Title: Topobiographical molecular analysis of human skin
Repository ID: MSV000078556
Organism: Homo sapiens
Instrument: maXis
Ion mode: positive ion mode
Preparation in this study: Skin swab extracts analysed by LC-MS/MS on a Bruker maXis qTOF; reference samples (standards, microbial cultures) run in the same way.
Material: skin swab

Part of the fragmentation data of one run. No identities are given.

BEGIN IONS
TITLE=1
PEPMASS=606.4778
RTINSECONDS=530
604.5469 72
600.9327 119
600.4318 183
599.4556 147
598.9556 214
598.4584 568
597.9517 999
511.8931 62
386.2936 65
385.8116 119
331.2299 72
327.7536 72
298.7408 106
291.2100 70
289.2347 77
269.7222 70
243.1717 116
231.1953 163
175.1324 178
173.1528 225
117.0887 134
115.1135 101
END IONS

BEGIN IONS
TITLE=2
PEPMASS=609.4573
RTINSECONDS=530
607.4733 671
606.9681 999
606.4674 738
600.9309 97
600.4357 136
599.4578 156
598.9600 120
598.4516 334
597.9545 229
423.3601 91
328.7703 79
291.2272 77
270.2237 91
269.7182 126
233.1793 128
231.1989 85
175.1295 81
174.1575 154
173.1534 268
139.0726 79
117.0913 77
115.1123 111
END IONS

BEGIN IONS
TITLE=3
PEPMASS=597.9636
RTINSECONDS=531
589.9334 430
589.4458 303
491.8954 291
405.3298 392
328.2658 278
307.7406 291
301.7192 341
301.2219 506
298.7405 405
291.2137 278
289.2357 278
269.7207 999
243.1757 556
233.1734 405
231.2023 468
212.1851 341
185.1421 354
175.1339 733
174.1599 265
173.1555 657
159.1434 278
115.1124 531
END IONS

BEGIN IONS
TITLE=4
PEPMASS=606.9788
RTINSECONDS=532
606.9700 999
600.9360 35
600.4309 128
598.9549 126
598.4571 278
597.9550 381
429.2846 41
387.2711 39
356.7821 31
328.2691 34
327.7594 54
299.2460 39
298.7414 85
289.2353 51
269.7184 48
233.1727 52
231.1934 52
214.1578 34
175.1326 45
173.1542 167
117.0910 121
115.1121 94
END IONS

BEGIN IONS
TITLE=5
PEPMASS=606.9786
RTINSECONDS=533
601.4338 51
600.9414 101
600.4338 200
599.4548 122
598.9586 301
598.4562 541
597.9550 999
429.2810 59
369.2637 77
327.7631 52
298.7404 68
289.2401 77
270.2201 62
269.7175 99
233.1754 161
231.1946 99
214.1521 66
175.1313 107
174.1574 80
173.1528 393
117.0908 144
115.1117 191
END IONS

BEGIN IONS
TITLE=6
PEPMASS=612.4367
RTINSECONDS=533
610.4478 162
609.9492 488
609.4479 999
608.9464 504
601.4357 93
600.9333 82
600.4376 51
371.2344 34
369.2669 38
330.2357 32
311.2236 28
301.2177 28
290.2409 28
272.6949 32
272.1923 52
243.1784 61
233.1762 32
231.1925 71
214.1557 46
173.1529 80
117.0898 36
115.1147 52
END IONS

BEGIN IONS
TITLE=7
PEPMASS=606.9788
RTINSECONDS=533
606.9710 999
600.9335 32
600.4314 119
598.9614 96
598.4581 211
597.9539 292
405.3169 26
385.8029 31
356.7810 30
347.2758 28
299.2419 48
298.7397 44
289.2396 26
269.7197 46
243.1786 36
241.2070 32
233.1731 50
231.1951 57
175.1338 42
173.1540 198
117.0912 76
115.1114 134
END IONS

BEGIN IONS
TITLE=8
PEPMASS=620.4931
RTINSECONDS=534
620.4873 999
617.9365 208
617.8948 111
617.4594 157
616.9305 140
612.9910 119
612.4811 111
611.9673 162
609.9329 94
608.9265 94
608.4218 183
592.0267 89
385.8096 98
339.2966 89
286.2748 94
277.2577 98
258.2232 98
247.2061 102
233.1742 123
173.1532 85
117.0898 89
109.1052 89
END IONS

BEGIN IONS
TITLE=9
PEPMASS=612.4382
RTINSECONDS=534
610.4543 257
609.9499 528
609.4503 999
608.9475 509
608.8387 32
601.4368 78
600.9365 153
600.4359 72
563.3763 29
485.3437 33
446.3497 31
371.2346 36
369.2604 68
272.6973 30
272.1957 112
243.1742 81
232.1990 25
231.1946 38
214.1556 42
173.1535 178
117.0897 28
115.1118 68
END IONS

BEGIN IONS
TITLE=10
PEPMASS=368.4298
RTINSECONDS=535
366.1402 999
247.0371 210
147.1151 190
END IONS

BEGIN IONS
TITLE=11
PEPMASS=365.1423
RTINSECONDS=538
344.8422 999
214.9601 908
175.1262 953
129.9839 953
107.9658 772
END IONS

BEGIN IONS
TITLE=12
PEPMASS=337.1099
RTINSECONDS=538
321.3116 951
319.2870 903
294.0300 903
184.8866 999
107.9652 761
END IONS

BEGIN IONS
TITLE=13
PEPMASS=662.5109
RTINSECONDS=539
660.1432 240
659.1417 323
658.8134 999
658.4783 796
657.8254 293
657.4885 631
657.1588 398
656.8237 473
563.3661 285
505.3358 375
496.3285 248
447.2909 360
390.2562 240
389.2462 255
363.9111 346
331.2138 353
313.1953 255
233.1789 285
175.1359 308
117.0926 511
108.0846 248
99.0801 270
END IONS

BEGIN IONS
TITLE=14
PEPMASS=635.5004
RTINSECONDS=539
633.4369 525
632.5714 525
632.1038 389
629.7916 389
627.4859 965
626.9767 999
573.7346 372
484.3670 389
339.2943 355
311.2280 372
298.7362 389
270.7123 355
270.2259 491
233.1753 728
232.1937 372
228.9958 372
174.1593 457
173.1551 762
173.1375 355
125.0027 406
117.0955 694
115.1105 593
END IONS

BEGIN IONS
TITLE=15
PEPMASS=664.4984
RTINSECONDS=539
662.8306 594
662.5011 999
659.7978 294
659.4797 359
659.1472 366
658.8276 255
658.8063 268
658.4716 274
657.4897 268
657.1546 477
621.4204 555
563.3768 516
505.3378 320
448.3022 300
447.2910 385
389.2555 320
285.2028 274
273.1860 320
233.1745 359
215.1504 268
175.1315 327
117.0924 477
END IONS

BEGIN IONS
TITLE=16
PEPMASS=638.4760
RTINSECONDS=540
636.4868 626
635.9913 786
635.4871 999
630.4533 89
629.9471 175
629.4474 154
628.4747 86
627.4761 163
626.9760 222
605.3945 92
303.2165 92
299.7678 80
270.2202 83
261.2060 80
234.1723 122
233.1745 104
175.1340 107
174.1573 86
173.1561 101
117.0905 125
115.1112 136
101.0944 80
END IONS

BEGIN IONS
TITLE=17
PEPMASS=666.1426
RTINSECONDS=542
666.1329 834
664.4937 861
664.1468 999
663.8331 220
663.1730 400
662.8322 234
660.7935 158
660.4595 179
659.1470 217
658.4688 500
657.8168 172
656.8019 162
621.4200 376
563.3815 262
505.3350 293
447.2901 376
389.2529 265
380.2495 186
233.1765 193
175.1325 207
117.0911 296
115.0766 169
END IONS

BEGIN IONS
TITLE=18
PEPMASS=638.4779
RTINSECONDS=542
636.4910 472
635.9906 906
635.4892 999
629.9555 84
629.4561 56
628.4861 48
627.9819 101
627.4754 159
626.9748 208
328.2583 31
327.7553 32
298.7413 31
291.2172 37
289.2367 29
269.7169 33
233.1731 50
231.1954 91
214.1516 52
174.1572 37
173.1544 142
117.0914 130
115.1103 63
END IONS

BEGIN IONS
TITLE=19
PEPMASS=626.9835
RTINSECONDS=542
626.9794 999
617.4536 124
541.4170 141
463.3518 153
407.2992 162
405.3193 145
367.7460 116
356.7772 153
337.1031 112
301.2153 108
298.7378 224
289.2348 149
272.1947 261
270.2223 116
269.7158 216
233.1757 278
231.2001 319
175.1320 145
173.1537 319
133.0894 116
115.1110 224
115.0762 108
END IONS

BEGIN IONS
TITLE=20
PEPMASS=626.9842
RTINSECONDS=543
626.9778 999
625.1254 103
624.1285 68
356.7872 90
347.2821 68
330.2343 64
301.2151 67
299.2406 91
298.7413 80
289.2351 77
273.2072 62
270.2178 64
269.7181 278
241.2039 110
233.1716 109
231.1947 287
214.1583 67
175.1329 74
173.1546 494
159.1426 67
117.0912 123
115.1099 103
END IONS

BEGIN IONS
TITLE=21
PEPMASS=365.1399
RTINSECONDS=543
365.1356 999
347.3089 27
335.1858 29
192.9544 27
END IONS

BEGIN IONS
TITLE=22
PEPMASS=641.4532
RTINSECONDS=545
641.4482 299
639.4714 169
638.9686 678
638.4691 971
637.9671 999
631.4607 28
629.9584 77
629.4544 79
446.3194 24
387.2728 20
369.2644 22
330.2375 24
301.2155 40
272.6973 22
272.1950 35
255.1538 22
243.1734 32
231.1934 41
174.1553 21
173.1516 94
117.0923 20
115.1112 58
END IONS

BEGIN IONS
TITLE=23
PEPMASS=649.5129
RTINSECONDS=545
649.5045 999
647.4410 135
646.9498 169
646.7933 88
646.5631 122
646.4541 169
645.9511 150
640.9926 141
626.9838 81
589.9575 75
477.6949 75
465.3413 81
407.3042 85
378.2743 97
354.9383 94
338.2281 88
337.1057 288
302.2028 94
299.2515 88
175.1329 91
173.1553 185
151.0940 78
END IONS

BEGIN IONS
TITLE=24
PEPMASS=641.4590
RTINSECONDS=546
639.4710 159
638.9685 495
638.4684 999
637.9666 916
630.4512 36
629.9554 79
629.4531 46
543.3854 22
369.2636 20
330.2369 31
301.7176 24
272.7021 21
243.1767 21
231.1977 36
214.1557 41
175.1330 21
173.1533 88
115.1120 35
END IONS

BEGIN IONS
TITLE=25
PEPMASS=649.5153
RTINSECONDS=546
649.5071 999
647.9689 72
647.7958 75
647.5544 108
647.4435 93
646.9499 102
646.4531 326
645.9554 290
642.0024 144
641.4949 108
637.9471 72
502.8784 105
337.1082 218
301.2188 72
298.7276 78
278.2350 75
262.1964 72
262.0968 72
249.0820 72
186.1228 72
117.0894 105
115.1111 170
END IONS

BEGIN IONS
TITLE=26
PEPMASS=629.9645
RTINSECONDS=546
629.9583 389
627.9760 641
627.4810 841
626.9739 979
445.3073 158
347.2784 178
330.2404 172
327.7606 344
301.2212 150
298.7408 350
289.2320 297
272.6977 186
272.1981 319
250.2013 164
241.1969 186
233.1736 341
231.1945 500
175.1324 228
174.1584 197
173.1525 999
117.0911 289
115.1126 416
END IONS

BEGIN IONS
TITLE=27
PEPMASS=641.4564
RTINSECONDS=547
641.4479 287
639.4691 147
639.0363 24
638.9710 449
638.4691 999
637.9676 833
637.5287 22
630.4561 39
629.9532 73
629.4599 64
301.2206 28
272.1977 28
243.1771 35
214.1573 27
173.1546 50
115.1125 23
END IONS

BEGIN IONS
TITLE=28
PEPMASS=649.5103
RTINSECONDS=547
649.5062 999
647.5715 166
647.4330 80
646.9581 297
646.5654 104
646.4586 484
645.9589 114
641.5034 111
638.4473 100
481.9066 80
447.2952 93
437.8345 93
435.2881 80
387.8038 83
338.1090 121
337.1035 135
296.8971 76
270.2251 83
225.1729 76
202.8718 90
159.1385 83
115.1119 138
END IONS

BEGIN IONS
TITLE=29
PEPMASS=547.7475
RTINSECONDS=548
547.7410 738
546.0816 373
544.0487 501
543.7128 540
543.3776 437
542.7324 291
542.3969 609
542.0636 999
541.7297 587
540.4102 467
540.0784 326
356.7844 266
305.2068 287
289.2347 261
272.1978 364
269.7169 270
243.1760 489
233.1725 510
214.1534 412
174.1545 313
173.1541 540
115.1103 412
END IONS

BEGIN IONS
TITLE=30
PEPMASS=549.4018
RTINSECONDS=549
547.7403 999
547.4044 930
544.3862 210
544.0527 281
543.7171 237
543.3846 397
542.3990 381
542.0648 693
541.7349 499
540.4064 153
330.2381 169
301.2162 210
298.7417 181
285.8672 173
272.1953 355
243.1734 483
233.1748 330
231.1968 422
214.1538 579
185.1363 210
173.1542 530
115.1099 275
END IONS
